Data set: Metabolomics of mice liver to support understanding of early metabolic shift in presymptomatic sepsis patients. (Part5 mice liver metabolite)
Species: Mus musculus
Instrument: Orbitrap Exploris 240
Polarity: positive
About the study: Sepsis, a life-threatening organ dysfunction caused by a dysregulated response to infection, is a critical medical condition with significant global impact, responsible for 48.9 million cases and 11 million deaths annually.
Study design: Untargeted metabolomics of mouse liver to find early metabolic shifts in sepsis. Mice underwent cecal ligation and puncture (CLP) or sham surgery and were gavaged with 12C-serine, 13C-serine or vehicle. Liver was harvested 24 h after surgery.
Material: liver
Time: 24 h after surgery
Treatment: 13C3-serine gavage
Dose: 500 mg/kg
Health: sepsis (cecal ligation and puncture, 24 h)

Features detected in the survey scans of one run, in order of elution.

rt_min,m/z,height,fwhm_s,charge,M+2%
6.31,482.275,2.8e5,3,-,-
6.31,705.968,2.6e5,3,-,-
6.31,497.234,2.4e5,2,-,-
6.31,527.355,2.1e5,3,-,-
6.31,706.170,2.0e5,3,-,-
6.31,330.212,1.7e5,3,-,-
6.31,711.954,1.5e5,3,-,-
6.31,122.096,9.5e4,5,-,-
6.32,441.788,9.9e5,4,2,-
6.32,324.190,4.6e5,3,-,-
6.32,213.160,4.3e5,3,-,-
6.32,72.081,4.2e5,3,-,-
6.32,227.175,3.6e5,4,-,-
6.32,534.262,3.6e5,3,2,-
6.32,337.203,3.0e5,3,-,-
6.32,547.300,2.5e5,3,-,-
6.32,294.861,2.5e5,5,3,-
6.32,722.407,2.2e5,3,-,-
6.32,132.102,1.7e5,4,-,-
6.32,389.236,1.5e5,3,-,-
6.33,267.134,9.6e5,3,-,-
6.33,704.796,6.8e5,3,-,-
6.33,704.996,6.2e5,3,-,-
6.33,368.229,6.0e5,3,-,-
6.33,500.356,4.6e5,3,-,-
6.33,409.208,4.3e5,3,-,-
6.33,308.161,4.2e5,3,-,-
6.33,704.595,3.3e5,3,-,-
6.33,239.137,3.2e5,3,-,-
6.33,880.994,3.2e5,3,-,-
6.33,295.165,3.2e5,3,-,-
6.33,705.197,3.0e5,3,-,-
6.33,673.039,2.9e5,3,-,-
6.33,169.086,2.7e5,4,-,-
6.33,880.743,2.6e5,3,2,-
6.33,470.334,2.6e5,2,-,-
6.33,289.116,2.4e5,3,-,-
6.33,587.665,2.4e5,3,-,-
6.33,673.708,2.0e5,3,-,-
6.33,187.096,1.2e5,5,-,-
6.33,109.065,8.8e4,5,-,-
6.34,259.105,7.6e5,2,-,-
6.34,69.045,5.9e5,91,-,-
6.34,120.081,5.7e5,3,-,-
6.34,183.102,3.6e5,5,-,-
6.34,379.712,3.6e5,3,-,-
6.34,612.845,3.1e5,3,-,-
6.34,750.882,2.0e5,3,-,-
6.34,460.313,2.0e5,3,-,-
6.34,602.991,1.7e5,3,-,-
6.34,392.182,1.6e5,3,-,-
6.34,360.202,1.4e5,3,-,-
6.34,353.722,1.3e5,3,-,-
6.34,199.144,1.3e5,4,-,-
6.34,318.191,1.3e5,3,-,-
6.34,794.578,1.1e5,3,-,-
6.34,423.224,9.1e4,3,-,-
6.35,458.309,5.9e5,3,-,-
6.35,659.382,5.2e5,3,2,-
6.35,439.924,2.8e5,2,-,-
6.35,172.133,2.4e5,4,-,-
6.35,418.265,2.3e5,4,-,-
6.35,278.185,1.6e5,3,-,-
6.35,643.866,1.4e5,3,-,-
6.35,300.192,9.3e4,4,-,-
6.36,436.237,8.2e5,3,2,-
6.36,696.372,8.1e5,3,3,-
6.36,726.894,5.9e5,3,2,-
6.36,464.196,5.4e5,3,-,-
6.36,441.264,4.8e5,3,2,-
6.36,678.339,4.4e5,3,2,-
6.36,560.361,4.2e5,3,3,-
6.36,573.813,4.0e5,3,2,-
6.36,467.734,3.9e5,3,2,-
6.36,452.255,3.8e5,3,-,-
6.36,503.325,3.3e5,3,-,-
6.36,590.668,2.1e5,2,-,-
6.36,252.166,1.9e5,2,-,-
6.36,508.791,1.4e5,2,-,-
6.36,187.108,1.2e5,3,-,-
6.36,689.855,1.0e5,3,-,-
6.36,225.110,1.0e5,15,-,-
6.38,265.155,8.5e5,3,-,-
6.38,537.327,3.9e5,3,2,-
6.38,627.591,3.6e5,3,2,-
6.38,654.786,3.4e5,3,2,-
6.38,627.339,3.4e5,3,2,-
6.38,346.180,3.2e5,3,-,-
6.38,584.340,3.1e5,3,-,-
6.38,261.144,1.7e5,3,-,-
6.38,617.388,1.5e5,3,-,-
6.38,395.726,1.4e5,3,-,-
6.38,608.339,1.4e5,2,-,-
6.38,564.349,1.1e5,2,-,-
6.38,707.894,1.0e5,3,2,-
6.38,353.224,1.0e5,3,-,-
6.39,272.186,1.0e6,3,-,-
6.39,416.213,9.1e5,3,-,-
6.39,253.164,4.1e5,3,-,-
6.39,333.156,4.0e5,3,-,-
6.39,329.150,2.7e5,2,-,-
6.39,632.304,2.3e5,3,-,-
6.39,665.379,2.2e5,3,3,-
6.39,507.267,1.7e5,3,-,-
6.39,475.988,1.4e5,3,-,-
6.39,569.991,1.3e5,3,-,-
6.39,617.639,1.3e5,3,-,-
6.39,565.304,8.5e4,4,-,-
6.40,634.315,6.5e5,3,3,-
6.40,393.745,5.3e5,3,-,-
6.40,431.912,3.3e5,2,-,-
6.40,810.491,2.1e5,3,2,-
6.40,395.751,1.8e5,3,-,-
6.40,102.091,1.1e5,20,-,-
6.40,516.654,1.0e5,3,-,-
6.41,120.081,1.1e6,3,-,-
6.41,379.221,3.8e5,3,-,-
6.41,576.827,2.0e5,3,2,-
6.41,627.953,1.9e5,3,-,-
6.41,784.690,1.7e5,3,-,-
6.41,384.887,1.5e5,3,-,-
6.41,532.779,1.4e5,3,-,-
6.41,410.738,1.3e5,3,-,-
6.41,786.644,9.4e4,3,-,-
6.42,306.145,1.0e6,3,-,-
6.42,487.266,7.2e5,3,2,-
6.42,278.233,1.4e5,4,-,-
6.42,534.286,1.4e5,3,-,-
6.42,328.127,9.3e4,3,-,-
6.42,211.144,9.0e4,4,-,-
6.43,482.764,9.6e5,3,2,-
6.43,402.233,7.3e5,3,-,-
6.43,263.142,6.5e5,3,-,-
6.43,302.207,4.7e5,5,1,-
6.43,544.789,3.7e5,3,2,-
6.43,387.260,3.3e5,3,-,-
6.43,324.189,2.4e5,5,-,-
6.43,417.745,2.3e5,3,-,-
6.43,649.340,2.2e5,4,-,-
6.43,366.202,1.9e5,6,-,-
6.43,469.811,1.8e5,3,-,-
6.43,513.277,1.1e5,5,-,-
6.44,105.033,8.3e5,3,-,-
6.44,180.066,7.6e5,3,-,-
6.44,632.011,6.5e5,3,3,-
6.44,524.598,5.4e5,3,3,-
6.44,346.216,3.9e5,3,2,-
6.44,780.947,3.3e5,3,2,-
6.44,202.047,2.6e5,2,-,-
6.44,474.329,2.2e5,4,-,-
6.44,703.379,1.7e5,3,-,-
6.44,736.408,1.7e5,3,1,-
6.44,703.128,1.6e5,3,-,-
6.44,474.260,1.5e5,3,2,-
6.44,504.260,1.5e5,3,-,-
6.44,639.320,1.4e5,3,-,-
6.44,786.394,1.4e5,5,2,-
6.44,541.295,1.3e5,3,-,-
6.44,374.240,1.1e5,3,-,-
6.44,430.209,1.1e5,3,-,-
6.44,731.860,1.1e5,3,-,-
6.44,805.976,8.4e4,3,-,-
6.45,767.947,8.3e5,3,2,-
6.45,491.254,5.0e5,3,2,-
6.45,672.010,5.0e5,3,3,-
6.45,701.912,3.2e5,3,2,-
6.45,686.390,2.9e5,3,2,-
6.45,613.331,2.5e5,4,2,-
6.45,609.332,2.4e5,3,-,-
6.45,641.003,1.5e5,3,3,-
6.45,81.070,1.3e5,4,-,-
6.45,589.984,1.1e5,3,-,-
6.45,279.134,1.0e5,3,-,-
6.46,701.044,4.5e5,3,3,-
6.46,724.380,4.0e5,3,2,-
6.46,724.630,3.9e5,3,-,-
6.46,202.107,3.6e5,3,-,-
6.46,216.123,3.5e5,3,-,-
6.46,281.150,3.0e5,3,-,-
6.46,272.089,2.8e5,3,-,-
6.46,354.200,2.5e5,3,-,-
6.46,215.139,2.5e5,2,-,-
6.46,202.180,2.5e5,3,-,-
6.46,724.129,2.1e5,3,1,-
6.46,156.102,1.9e5,3,-,-
6.46,694.842,1.4e5,3,2,-
6.46,507.227,1.1e5,3,-,-
6.46,462.291,1.0e5,3,-,-
6.46,196.095,8.8e4,3,-,-
6.48,733.902,6.5e5,3,2,-
6.48,678.110,3.8e5,3,2,-
6.48,583.377,3.1e5,5,2,-
6.48,695.870,3.0e5,3,2,-
6.48,677.859,2.4e5,2,2,-
6.48,421.256,2.3e5,3,-,-
6.48,704.384,2.3e5,3,-,-
6.48,744.893,1.7e5,3,-,-
6.48,611.990,1.6e5,3,-,-
6.48,430.302,1.5e5,3,-,-
6.48,316.223,1.2e5,7,-,-
